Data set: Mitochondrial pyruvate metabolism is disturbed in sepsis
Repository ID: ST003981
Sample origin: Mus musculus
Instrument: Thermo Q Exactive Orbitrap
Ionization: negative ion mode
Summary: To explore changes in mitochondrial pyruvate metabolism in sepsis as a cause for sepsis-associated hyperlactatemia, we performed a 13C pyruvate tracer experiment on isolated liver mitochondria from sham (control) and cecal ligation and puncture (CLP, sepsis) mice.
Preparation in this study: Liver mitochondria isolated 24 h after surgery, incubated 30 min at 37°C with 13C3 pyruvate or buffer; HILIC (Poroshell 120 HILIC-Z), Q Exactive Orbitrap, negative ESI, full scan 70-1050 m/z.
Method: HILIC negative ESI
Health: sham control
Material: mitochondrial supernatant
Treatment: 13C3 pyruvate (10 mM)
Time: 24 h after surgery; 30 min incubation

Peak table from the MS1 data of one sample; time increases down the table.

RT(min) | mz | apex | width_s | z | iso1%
28.11 | 315.263 | 4.4e5 | 25 | - | -
28.12 | 329.214 | 3.4e5 | 13 | - | -
28.13 | 282.225 | 1.4e6 | 15 | - | -
28.13 | 325.211 | 1.4e6 | 17 | - | -
28.13 | 384.237 | 9.6e5 | 26 | - | -
28.13 | 414.369 | 6.0e5 | 17 | - | -
28.14 | 318.182 | 2.7e6 | 16 | 1 | 18
28.14 | 317.198 | 8.9e5 | 14 | - | -
28.14 | 370.222 | 5.7e5 | 16 | - | -
28.14 | 385.233 | 5.1e5 | 16 | - | -
28.14 | 335.209 | 4.8e5 | 17 | - | -
28.14 | 319.195 | 3.3e5 | 11 | - | -
28.14 | 136.077 | 3.1e5 | 51 | - | -
28.14 | 209.165 | 3.0e5 | 47 | - | -
28.14 | 139.076 | 3.0e6 | 15 | - | -
28.14 | 268.227 | 8.4e5 | 20 | - | -
28.14 | 86.061 | 3.0e5 | 26 | - | -
28.15 | 456.307 | 5.5e5 | 13 | - | -
28.16 | 299.232 | 4.9e6 | 16 | 1 | 20
28.16 | 509.359 | 1.0e6 | 18 | - | -
28.16 | 391.258 | 3.5e5 | 39 | - | -
28.16 | 463.147 | 3.1e5 | 6 | - | -
28.17 | 328.247 | 2.4e6 | 28 | 1 | 18
28.17 | 400.269 | 5.2e5 | 34 | - | -
28.17 | 437.337 | 3.7e5 | 18 | - | -
28.18 | 368.242 | 1.7e6 | 75 | 1 | 21
28.18 | 142.095 | 9.7e5 | 24 | - | -
28.18 | 412.317 | 5.6e5 | 16 | - | -
28.18 | 316.211 | 5.4e5 | 21 | - | -
28.18 | 315.227 | 4.0e5 | 17 | - | -
28.18 | 449.265 | 3.3e5 | 17 | - | -
28.18 | 415.280 | 3.0e5 | 11 | - | -
28.19 | 284.213 | 7.4e5 | 14 | - | -
28.19 | 346.249 | 5.0e5 | 22 | - | -
28.19 | 405.259 | 4.3e5 | 37 | - | -
28.20 | 409.306 | 8.1e6 | 11 | 1 | 23
28.20 | 285.225 | 7.3e6 | 18 | 1 | 7
28.20 | 330.227 | 3.1e6 | 20 | 1 | 18
28.20 | 265.180 | 3.4e5 | 12 | - | -
28.20 | 272.222 | 3.0e5 | 9 | - | -
28.21 | 126.092 | 5.5e5 | 17 | - | -
28.21 | 284.215 | 5.4e5 | 7 | - | -
28.22 | 320.198 | 4.1e6 | 18 | 1 | 17
28.22 | 323.195 | 5.5e5 | 13 | - | -
28.23 | 511.375 | 9.4e5 | 20 | 1 | 33
28.23 | 328.222 | 3.9e5 | 19 | - | -
28.23 | 263.164 | 3.2e5 | 11 | - | -
28.24 | 143.127 | 1.6e6 | 16 | - | -
28.24 | 403.235 | 3.2e5 | 14 | - | -
28.24 | 510.363 | 3.1e5 | 9 | - | -
28.24 | 347.232 | 3.1e5 | 39 | - | -
28.25 | 310.237 | 2.2e6 | 14 | 1 | 20
28.25 | 274.165 | 3.6e5 | 20 | - | -
28.26 | 296.222 | 8.7e5 | 28 | - | -
28.26 | 300.180 | 3.8e5 | 87 | - | -
28.26 | 280.210 | 3.5e5 | 13 | - | -
28.27 | 422.301 | 4.4e5 | 20 | - | -
28.27 | 264.159 | 3.6e5 | 37 | - | -
28.27 | 510.464 | 3.4e5 | 13 | - | -
28.27 | 258.196 | 3.3e5 | 12 | - | -
28.28 | 427.280 | 2.3e6 | 18 | 1 | 24
28.28 | 252.160 | 2.1e6 | 16 | 1 | 17
28.29 | 279.207 | 2.0e6 | 15 | - | -
28.30 | 469.328 | 8.3e5 | 16 | - | -
28.30 | 339.227 | 7.3e5 | 16 | - | -
28.31 | 386.253 | 6.1e5 | 26 | - | -
28.32 | 464.320 | 4.0e5 | 16 | - | -
28.33 | 361.269 | 6.1e5 | 13 | - | -
28.34 | 251.152 | 7.0e5 | 16 | - | -
28.34 | 257.211 | 4.5e5 | 17 | - | -
28.34 | 287.233 | 4.0e5 | 14 | - | -
28.35 | 463.317 | 1.4e6 | 18 | - | -
28.36 | 419.104 | 8.5e5 | 37 | - | -
28.36 | 372.257 | 7.0e5 | 26 | - | -
28.36 | 277.143 | 4.0e5 | 13 | - | -
28.36 | 264.196 | 2.3e6 | 18 | 1 | 18
28.36 | 183.139 | 1.0e6 | 28 | - | -
28.37 | 359.082 | 5.5e5 | 45 | - | -
28.37 | 403.295 | 3.7e5 | 30 | - | -
28.38 | 371.253 | 3.4e6 | 28 | - | -
28.38 | 353.250 | 3.3e5 | 22 | - | -
28.39 | 313.077 | 8.3e5 | 12 | - | -
28.39 | 284.149 | 3.0e5 | 25 | - | -
28.40 | 407.290 | 1.5e6 | 17 | - | -
28.40 | 318.206 | 3.6e5 | 17 | - | -
28.40 | 491.312 | 3.0e5 | 62 | - | -
28.42 | 371.326 | 4.6e6 | 21 | - | -
28.42 | 358.258 | 3.3e6 | 21 | 1 | 20
28.43 | 185.154 | 2.7e6 | 16 | 1 | 13
28.43 | 169.017 | 1.8e6 | 295 | - | -
28.43 | 128.108 | 1.7e6 | 21 | - | -
28.43 | 108.996 | 1.4e6 | 102 | - | -
28.43 | 123.081 | 3.9e5 | 14 | - | -
28.43 | 401.256 | 3.6e5 | 12 | - | -
28.44 | 314.232 | 8.9e5 | 16 | - | -
28.44 | 374.264 | 3.7e5 | 25 | - | -
28.44 | 404.279 | 3.4e5 | 13 | - | -
28.46 | 351.263 | 1.0e7 | 14 | 1 | 20
28.46 | 408.293 | 3.7e5 | 14 | - | -
28.46 | 381.238 | 3.5e5 | 25 | - | -
28.47 | 425.301 | 2.7e6 | 16 | 1 | 28
28.47 | 372.329 | 1.0e6 | 20 | - | -
28.47 | 387.240 | 5.1e5 | 24 | - | -
28.47 | 254.212 | 3.3e5 | 19 | - | -
28.48 | 392.363 | 5.7e5 | 14 | - | -
28.48 | 484.411 | 5.6e5 | 16 | - | -
28.50 | 326.242 | 4.2e5 | 9 | - | -
28.51 | 465.296 | 4.6e5 | 93 | - | -
28.51 | 479.385 | 3.8e5 | 17 | - | -
28.52 | 72.993 | 3.9e5 | 212 | - | -
28.53 | 302.188 | 1.2e6 | 17 | 1 | 32
28.53 | 435.322 | 4.4e5 | 22 | - | -
28.54 | 222.149 | 9.6e5 | 20 | - | -
28.54 | 355.294 | 7.1e5 | 21 | - | -
28.55 | 393.274 | 1.7e6 | 16 | 1 | 24
28.55 | 441.405 | 3.0e5 | 10 | - | -
28.56 | 423.285 | 1.3e6 | 22 | 1 | 26
28.56 | 302.232 | 1.2e6 | 16 | - | -
28.56 | 87.046 | 5.9e5 | 4 | - | -
28.56 | 272.222 | 4.9e5 | 20 | - | -
28.56 | 533.432 | 4.5e5 | 13 | - | -
28.57 | 363.263 | 1.1e6 | 15 | 1 | 27
28.57 | 349.284 | 7.1e5 | 20 | - | -
28.57 | 453.296 | 6.4e5 | 36 | - | -
28.57 | 467.312 | 5.1e5 | 36 | - | -
28.57 | 399.241 | 3.9e5 | 13 | - | -
28.57 | 213.160 | 3.0e5 | 10 | - | -
28.58 | 451.317 | 9.5e5 | 32 | - | -
28.58 | 452.385 | 3.9e5 | 13 | - | -
28.58 | 313.220 | 3.5e5 | 19 | - | -
28.58 | 426.321 | 3.0e5 | 13 | - | -
28.60 | 346.200 | 2.6e6 | 16 | 1 | 22
28.60 | 322.237 | 8.4e5 | 46 | - | -
28.60 | 326.222 | 5.1e5 | 13 | - | -
28.60 | 362.195 | 4.3e5 | 14 | - | -
28.61 | 477.333 | 2.0e6 | 15 | - | -
28.61 | 417.311 | 5.5e5 | 14 | - | -
28.62 | 279.195 | 7.8e5 | 13 | - | -
28.62 | 265.154 | 4.2e5 | 7 | - | -
28.63 | 233.154 | 3.9e6 | 15 | 1 | 17
28.63 | 352.211 | 4.8e5 | 18 | - | -
28.64 | 411.285 | 2.1e6 | 65 | 1 | 25
28.64 | 493.364 | 4.3e5 | 25 | - | -
28.64 | 304.185 | 4.2e5 | 17 | - | -
28.64 | 495.307 | 4.0e5 | 44 | - | -
28.64 | 145.014 | 3.1e5 | 33 | - | -
28.65 | 350.231 | 1.8e6 | 17 | 1 | 25
28.65 | 311.221 | 9.7e5 | 13 | - | -
28.65 | 478.336 | 6.1e5 | 13 | - | -
28.65 | 326.224 | 3.6e5 | 5 | - | -
28.65 | 159.066 | 3.2e5 | 82 | - | -
28.66 | 429.332 | 4.6e5 | 20 | - | -
28.66 | 298.237 | 4.2e5 | 20 | - | -
28.66 | 355.266 | 4.0e5 | 15 | - | -
28.66 | 368.152 | 3.9e5 | 45 | - | -
28.66 | 437.106 | 3.0e5 | 6 | - | -
28.67 | 269.211 | 1.3e6 | 33 | - | -
28.68 | 401.301 | 6.5e5 | 15 | - | -
28.68 | 347.149 | 4.2e5 | 10 | - | -
28.70 | 354.263 | 1.8e6 | 23 | - | -
28.70 | 398.290 | 1.2e6 | 45 | 1 | 23
28.70 | 96.960 | 5.7e5 | 11 | - | -
28.71 | 429.296 | 1.7e6 | 21 | - | -
28.71 | 423.321 | 1.1e6 | 43 | - | -
28.71 | 266.147 | 9.6e5 | 11 | - | -
28.71 | 370.277 | 8.7e5 | 21 | - | -
28.71 | 96.960 | 4.4e5 | 11 | - | -
28.72 | 267.151 | 7.4e5 | 11 | - | -
28.72 | 335.209 | 4.7e5 | 12 | - | -
28.72 | 453.288 | 4.2e5 | 10 | - | -
28.72 | 495.354 | 3.3e5 | 7 | - | -
28.73 | 299.232 | 2.8e6 | 17 | 1 | 18
28.73 | 368.326 | 5.3e5 | 12 | - | -
28.73 | 313.248 | 3.3e5 | 20 | - | -
28.74 | 384.274 | 1.0e6 | 26 | - | -
28.74 | 187.061 | 3.2e5 | 8 | - | -
28.74 | 170.155 | 3.1e5 | 17 | - | -
28.75 | 408.274 | 4.8e5 | 17 | - | -
28.75 | 306.206 | 3.1e5 | 29 | - | -
28.76 | 419.254 | 6.1e5 | 17 | - | -
28.78 | 415.316 | 1.2e6 | 30 | 1 | 28
28.78 | 379.258 | 6.6e5 | 50 | - | -
28.78 | 400.288 | 6.2e5 | 16 | - | -
28.78 | 430.299 | 3.7e5 | 21 | - | -
28.79 | 436.317 | 1.6e6 | 13 | 1 | 29
28.79 | 262.180 | 1.3e6 | 14 | - | -
28.79 | 444.307 | 1.1e6 | 18 | - | -
28.79 | 457.327 | 5.5e5 | 13 | - | -
28.79 | 536.406 | 3.7e5 | 22 | - | -
28.79 | 372.274 | 3.2e5 | 19 | - | -
28.80 | 323.269 | 3.2e5 | 28 | - | -
28.81 | 399.285 | 2.7e6 | 15 | - | -
28.81 | 370.258 | 1.3e6 | 16 | 1 | 20
28.81 | 353.250 | 6.9e5 | 17 | - | -
28.81 | 333.253 | 3.3e5 | 17 | - | -
28.82 | 295.238 | 7.3e5 | 16 | - | -
28.82 | 254.248 | 5.7e5 | 12 | - | -
28.82 | 247.169 | 5.7e5 | 13 | - | -
28.82 | 480.344 | 4.7e5 | 21 | - | -
28.82 | 358.277 | 3.3e5 | 12 | - | -
28.82 | 413.337 | 3.0e5 | 21 | - | -
28.83 | 197.154 | 1.1e6 | 29 | - | -
28.83 | 181.123 | 3.5e5 | 49 | - | -
28.85 | 352.247 | 3.0e6 | 19 | - | -
28.85 | 439.353 | 5.8e5 | 26 | - | -
28.85 | 431.321 | 3.3e5 | 12 | - | -
28.86 | 393.347 | 7.0e6 | 19 | 1 | 25
28.86 | 429.324 | 9.4e5 | 19 | - | -
28.86 | 384.285 | 6.0e5 | 22 | - | -
28.86 | 361.211 | 5.6e5 | 14 | - | -
28.86 | 250.180 | 3.7e5 | 23 | - | -
28.86 | 397.277 | 3.3e5 | 28 | - | -
28.86 | 427.353 | 3.3e5 | 16 | - | -
28.86 | 277.180 | 3.1e5 | 16 | - | -
28.87 | 453.369 | 9.0e6 | 18 | 1 | 27
28.87 | 364.247 | 4.1e5 | 40 | - | -
28.88 | 339.263 | 3.7e5 | 71 | - | -
28.88 | 461.301 | 3.4e5 | 39 | - | -
28.88 | 310.237 | 3.3e5 | 48 | - | -
28.89 | 297.151 | 9.2e6 | 13 | 1 | 16
28.91 | 381.238 | 3.4e5 | 20 | - | -
28.91 | 455.375 | 3.3e5 | 17 | - | -
28.91 | 470.396 | 3.3e5 | 17 | - | -
28.97 | 206.155 | 4.1e5 | 24 | - | -
28.97 | 459.286 | 3.4e5 | 15 | - | -
28.98 | 271.227 | 2.2e6 | 17 | 1 | 17
28.98 | 392.242 | 8.7e5 | 14 | - | -
28.98 | 497.322 | 5.2e5 | 21 | - | -
28.98 | 343.294 | 5.0e5 | 21 | - | -
28.99 | 332.221 | 7.1e5 | 22 | - | -
28.99 | 338.268 | 6.3e5 | 62 | - | -
29.00 | 417.274 | 4.0e5 | 95 | - | -
29.00 | 477.296 | 3.6e5 | 52 | - | -
29.01 | 295.226 | 9.6e5 | 18 | - | -
29.01 | 293.211 | 3.0e5 | 15 | - | -
29.02 | 466.364 | 5.3e5 | 13 | - | -
29.02 | 438.341 | 3.8e5 | 13 | - | -
29.03 | 336.300 | 3.0e5 | 10 | - | -
29.04 | 213.074 | 4.3e5 | 112 | - | -
29.04 | 422.290 | 3.0e5 | 59 | - | -
29.06 | 405.274 | 4.7e5 | 79 | - | -
29.06 | 252.196 | 3.0e5 | 60 | - | -
29.07 | 437.337 | 1.4e6 | 14 | - | -
29.07 | 221.154 | 1.4e6 | 13 | - | -
29.07 | 441.296 | 1.5e6 | 17 | 1 | 26
29.07 | 531.344 | 3.9e5 | 22 | - | -
29.08 | 346.258 | 9.9e5 | 29 | - | -
29.09 | 199.170 | 2.1e6 | 15 | 1 | 15
29.09 | 347.232 | 4.9e5 | 24 | - | -
29.09 | 186.150 | 3.4e5 | 26 | - | -
29.10 | 433.306 | 2.2e6 | 13 | 1 | 26
29.10 | 465.333 | 1.8e6 | 16 | 1 | 27
29.10 | 311.269 | 9.8e5 | 20 | - | -
29.10 | 578.490 | 7.1e5 | 87 | - | -
29.10 | 475.317 | 6.4e5 | 18 | - | -
29.12 | 336.253 | 1.2e6 | 54 | 1 | 23
29.12 | 493.328 | 5.4e5 | 19 | - | -
29.12 | 436.289 | 3.0e5 | 26 | - | -
29.12 | 310.172 | 3.0e5 | 9 | - | -
29.14 | 425.300 | 9.4e6 | 14 | 1 | 23
29.14 | 340.247 | 1.0e6 | 17 | - | -
29.14 | 400.305 | 4.9e5 | 36 | - | -
29.14 | 505.327 | 3.5e5 | 52 | - | -
29.14 | 478.336 | 3.3e5 | 18 | - | -
29.15 | 401.256 | 9.6e5 | 16 | - | -
29.15 | 258.206 | 6.1e5 | 17 | - | -
29.15 | 508.412 | 3.3e5 | 10 | - | -
29.15 | 311.176 | 3.0e5 | 7 | - | -
29.16 | 234.113 | 1.0e6 | 15 | - | -
29.16 | 458.322 | 3.7e5 | 13 | - | -
29.16 | 403.253 | 3.0e5 | 12 | - | -
29.17 | 434.301 | 3.3e5 | 13 | - | -
29.18 | 367.295 | 5.5e5 | 35 | - | -
29.20 | 313.237 | 4.7e5 | 13 | - | -
29.21 | 279.162 | 4.5e5 | 13 | - | -
29.22 | 384.172 | 3.3e5 | 22 | - | -
29.23 | 328.247 | 5.8e6 | 14 | 1 | 21
29.23 | 284.222 | 5.2e6 | 16 | 1 | 17
29.23 | 268.227 | 1.7e6 | 15 | 1 | 20
29.23 | 99.009 | 7.4e5 | 18 | - | -
29.24 | 488.349 | 6.7e5 | 16 | 1 | 33
29.24 | 818.580 | 6.5e5 | 39 | - | -
29.24 | 373.269 | 5.0e5 | 44 | - | -
29.25 | 330.227 | 1.6e6 | 17 | 1 | 21
29.25 | 421.342 | 4.3e5 | 25 | - | -
29.25 | 180.176 | 4.1e5 | 12 | - | -
29.25 | 433.342 | 3.5e5 | 13 | - | -
29.25 | 360.237 | 3.1e5 | 17 | - | -
29.26 | 371.290 | 8.0e6 | 12 | 1 | 21
29.26 | 385.305 | 1.3e6 | 17 | 1 | 24
29.27 | 427.280 | 3.3e6 | 16 | 1 | 23
29.27 | 252.160 | 2.0e6 | 15 | 1 | 17
29.27 | 494.396 | 4.4e5 | 17 | - | -
29.27 | 313.248 | 3.1e5 | 33 | - | -
29.28 | 424.288 | 3.2e5 | 14 | - | -
29.29 | 278.223 | 9.1e5 | 13 | - | -
29.29 | 447.322 | 7.3e5 | 14 | 1 | 37
29.29 | 403.236 | 4.6e5 | 14 | - | -
29.31 | 335.240 | 4.2e5 | 15 | - | -
29.31 | 412.269 | 1.4e6 | 16 | 1 | 22
29.31 | 102.056 | 3.6e5 | 78 | - | -
29.32 | 325.284 | 5.1e5 | 16 | - | -
29.33 | 142.051 | 4.5e5 | 239 | - | -
29.33 | 163.061 | 3.0e5 | 18 | - | -
29.34 | 309.253 | 4.5e5 | 20 | - | -
29.34 | 213.074 | 3.7e5 | 11 | - | -
29.35 | 494.359 | 3.8e5 | 13 | - | -
29.36 | 365.279 | 2.2e6 | 35 | 1 | 26
29.36 | 355.205 | 4.3e5 | 7 | - | -
29.36 | 347.268 | 3.7e5 | 14 | - | -
29.37 | 423.285 | 1.1e6 | 18 | - | -
29.37 | 99.009 | 7.3e5 | 7 | - | -
29.37 | 333.253 | 3.4e5 | 31 | - | -
29.38 | 334.237 | 1.8e6 | 15 | - | -
29.38 | 470.359 | 3.7e5 | 31 | - | -
29.39 | 387.293 | 1.0e6 | 14 | - | -
29.39 | 183.139 | 4.9e5 | 20 | - | -
29.39 | 236.128 | 3.4e5 | 31 | - | -
29.40 | 213.074 | 3.9e5 | 7 | - | -
29.41 | 866.587 | 5.7e5 | 31 | - | -
29.41 | 393.310 | 4.1e5 | 43 | - | -
29.41 | 443.312 | 3.3e5 | 56 | - | -
29.42 | 386.289 | 4.5e6 | 14 | - | -
29.42 | 441.332 | 6.9e5 | 21 | - | -
29.42 | 436.390 | 4.2e5 | 14 | - | -
29.43 | 369.274 | 4.4e6 | 29 | 1 | 21
29.43 | 469.328 | 6.4e5 | 24 | - | -
29.43 | 405.251 | 3.0e5 | 14 | - | -
29.45 | 199.170 | 3.3e6 | 13 | - | -
29.45 | 341.315 | 3.5e5 | 19 | - | -
29.46 | 348.252 | 4.1e5 | 16 | - | -
29.46 | 332.242 | 3.4e5 | 14 | - | -
29.48 | 354.310 | 4.8e5 | 14 | - | -
29.49 | 491.348 | 6.2e5 | 55 | - | -
29.50 | 297.253 | 4.8e5 | 15 | - | -
29.51 | 441.252 | 9.2e6 | 10 | 1 | 20
29.51 | 250.144 | 4.8e6 | 14 | 1 | 16
29.51 | 357.274 | 4.1e6 | 13 | 1 | 22
29.51 | 270.206 | 1.3e6 | 25 | - | -
29.51 | 297.242 | 1.1e6 | 18 | - | -
29.51 | 414.332 | 5.8e5 | 18 | - | -
29.51 | 410.290 | 3.5e5 | 26 | - | -
29.52 | 341.126 | 1.8e6 | 46 | - | -
29.52 | 156.139 | 3.9e5 | 14 | - | -
29.52 | 437.106 | 3.6e5 | 41 | - | -
29.52 | 507.344 | 3.4e5 | 94 | - | -
29.53 | 401.337 | 7.6e5 | 25 | - | -
29.53 | 200.173 | 4.2e5 | 13 | - | -
29.53 | 390.263 | 3.4e5 | 19 | - | -
29.54 | 210.149 | 8.3e6 | 17 | 1 | 12
29.55 | 99.009 | 7.2e5 | 7 | - | -
29.55 | 281.105 | 4.1e5 | 34 | - | -
29.55 | 337.284 | 1.7e6 | 16 | 1 | 25
29.55 | 366.263 | 7.4e5 | 40 | - | -
29.55 | 536.406 | 7.2e5 | 25 | - | -
29.55 | 451.353 | 7.1e5 | 28 | - | -
29.56 | 213.074 | 4.1e5 | 7 | - | -
29.57 | 485.278 | 5.3e6 | 11 | 1 | 22
29.57 | 449.301 | 2.1e6 | 14 | 1 | 25
29.57 | 377.315 | 4.5e5 | 14 | - | -
29.57 | 387.285 | 3.2e5 | 46 | - | -
29.58 | 320.305 | 1.2e6 | 17 | 1 | 29
29.58 | 257.211 | 3.5e5 | 15 | - | -
29.58 | 398.309 | 3.5e5 | 18 | - | -
29.59 | 500.370 | 3.1e5 | 36 | - | -
29.61 | 529.305 | 2.5e6 | 11 | 1 | 28
29.64 | 295.201 | 2.1e6 | 20 | 1 | 19
29.64 | 380.326 | 5.4e5 | 16 | - | -
29.65 | 490.364 | 3.3e5 | 34 | - | -
29.66 | 352.247 | 1.8e6 | 14 | 1 | 21
29.66 | 573.331 | 1.5e6 | 11 | 1 | 34
29.66 | 213.074 | 3.9e5 | 3 | - | -
29.67 | 430.328 | 1.1e6 | 31 | 1 | 26
29.67 | 471.380 | 3.1e5 | 7 | - | -
29.68 | 324.253 | 1.1e6 | 18 | 1 | 20
29.68 | 359.253 | 8.4e5 | 15 | - | -
29.68 | 421.378 | 6.0e5 | 24 | - | -
29.68 | 489.333 | 3.8e5 | 91 | - | -
29.69 | 272.222 | 2.8e6 | 12 | 1 | 17
29.69 | 421.306 | 1.0e6 | 65 | 1 | 28
29.69 | 479.385 | 7.1e5 | 18 | - | -
29.70 | 340.247 | 1.6e6 | 14 | 1 | 22
29.70 | 617.357 | 7.4e5 | 10 | 1 | 33
29.70 | 325.248 | 3.8e5 | 33 | - | -
29.71 | 362.253 | 2.4e6 | 17 | 1 | 19
29.71 | 439.317 | 1.1e6 | 40 | - | -
29.71 | 168.176 | 8.0e5 | 13 | - | -
29.72 | 415.353 | 4.5e5 | 17 | - | -
29.72 | 466.364 | 4.0e5 | 14 | - | -
29.72 | 213.074 | 3.7e5 | 4 | - | -
29.73 | 205.159 | 2.1e6 | 13 | 1 | 14
29.74 | 262.180 | 7.7e5 | 19 | - | -
29.74 | 165.041 | 6.5e5 | 12 | - | -
29.75 | 661.383 | 4.7e5 | 11 | - | -
29.75 | 269.222 | 3.5e5 | 22 | - | -
29.75 | 408.274 | 3.2e5 | 17 | - | -
29.76 | 213.074 | 4.5e5 | 5 | - | -
29.76 | 436.361 | 3.1e5 | 16 | - | -
29.77 | 379.295 | 9.8e5 | 16 | - | -
29.77 | 269.186 | 5.7e5 | 15 | - | -
